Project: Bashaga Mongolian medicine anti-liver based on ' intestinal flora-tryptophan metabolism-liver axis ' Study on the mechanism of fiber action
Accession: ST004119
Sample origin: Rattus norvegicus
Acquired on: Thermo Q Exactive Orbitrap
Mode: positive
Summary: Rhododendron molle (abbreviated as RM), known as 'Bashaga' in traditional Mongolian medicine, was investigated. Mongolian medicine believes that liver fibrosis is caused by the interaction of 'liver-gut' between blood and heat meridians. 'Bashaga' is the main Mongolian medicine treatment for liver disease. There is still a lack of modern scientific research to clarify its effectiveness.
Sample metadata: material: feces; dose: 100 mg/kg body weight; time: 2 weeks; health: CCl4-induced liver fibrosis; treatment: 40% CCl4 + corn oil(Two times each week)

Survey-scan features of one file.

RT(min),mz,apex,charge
4.89,504.3122,4.8e5,-
4.89,213.1483,4.7e5,-
4.89,261.2211,4.2e5,-
4.89,349.3212,3.8e5,-
4.89,387.1825,3.7e5,-
4.89,655.2752,3.4e5,-
4.89,419.3154,2.5e5,-
4.89,237.1848,2.4e5,-
4.89,243.2107,1.9e5,-
4.89,371.2192,1.9e5,-
4.89,203.1065,1.7e5,-
4.89,399.2528,1.6e5,-
4.93,480.3143,1.4e6,1
4.93,343.2630,8.6e5,-
4.93,419.3305,7.7e5,1
4.93,491.3732,6.8e5,-
4.93,425.2744,5.9e5,-
4.93,447.2564,4.2e5,-
4.96,473.3261,2.0e6,1
4.96,285.6642,8.7e5,-
4.96,337.2523,8.5e5,-
4.96,110.5221,6.7e5,-
4.96,352.2958,6.5e5,-
4.96,258.2428,4.3e5,-
4.96,363.2164,4.3e5,-
4.96,377.2313,4.2e5,-
4.96,284.6451,4.1e5,-
4.96,394.2262,3.1e5,-
4.96,398.3135,1.7e5,-
4.96,113.0348,1.6e5,-
5.00,271.1150,4.4e5,-
5.00,432.3194,4.2e5,-
5.00,343.1175,3.3e5,-
5.00,460.3273,3.3e5,-
5.00,375.2527,2.8e5,-
5.00,591.2199,2.6e5,-
5.00,630.3329,2.6e5,-
5.00,263.2005,1.8e5,-
5.04,383.3268,6.5e5,-
5.04,426.3212,5.3e5,-
5.04,199.9754,2.7e5,-
5.04,718.4208,2.1e5,-
5.07,288.2896,9.2e5,-
5.07,385.3425,8.2e5,-
5.07,110.5221,7.4e5,-
5.07,544.3689,6.5e5,1
5.07,245.1535,2.6e5,-
5.07,433.2947,2.5e5,-
5.07,413.2686,2.4e5,-
5.07,112.9671,1.8e5,-
5.07,441.2616,1.7e5,-
5.11,378.3115,1.4e6,-
5.11,363.2529,1.0e6,-
5.11,269.2111,6.2e5,-
5.11,251.2005,6.0e5,-
5.11,427.2455,5.7e5,-
5.11,163.0390,5.7e5,-
5.11,389.1959,5.3e5,-
5.11,333.2422,4.9e5,-
5.11,399.2895,3.3e5,-
5.11,235.1328,2.8e5,-
5.11,549.3222,2.2e5,-
5.15,456.2804,1.1e6,-
5.15,422.2437,8.9e5,-
5.15,293.1858,8.7e5,-
5.15,480.3529,6.7e5,1
5.15,444.2257,6.3e5,-
5.15,122.5473,5.9e5,-
5.15,339.2319,5.6e5,-
5.15,256.2634,5.4e5,-
5.15,461.2357,3.7e5,-
5.15,123.0405,3.6e5,-
5.15,439.2543,2.5e5,-
5.15,351.2313,1.9e5,-
5.15,133.0649,1.8e5,-
5.15,426.3080,1.7e5,-
5.18,316.2845,8.9e5,-
5.18,156.9908,7.2e5,-
5.18,165.0911,4.9e5,-
5.18,354.1912,4.1e5,-
5.18,130.0653,3.4e5,-
5.18,500.3220,2.7e5,-
5.22,483.3332,6.2e5,-
5.22,111.5221,3.4e5,-
5.22,319.1903,2.6e5,-
5.22,132.5313,2.6e5,-
5.22,351.1991,2.6e5,-
5.22,261.2212,2.1e5,-
5.22,383.2943,1.9e5,-
5.26,413.3735,2.1e6,1
5.26,475.3783,8.6e5,-
5.26,527.3339,7.0e5,-
5.26,440.3603,6.5e5,-
5.26,505.3523,5.8e5,-
5.26,153.9934,2.6e5,-
5.26,422.3493,2.5e5,-
5.26,614.3738,2.4e5,-
5.26,364.2327,1.9e5,-
5.29,256.2997,2.2e6,-
5.29,475.3418,1.4e6,1
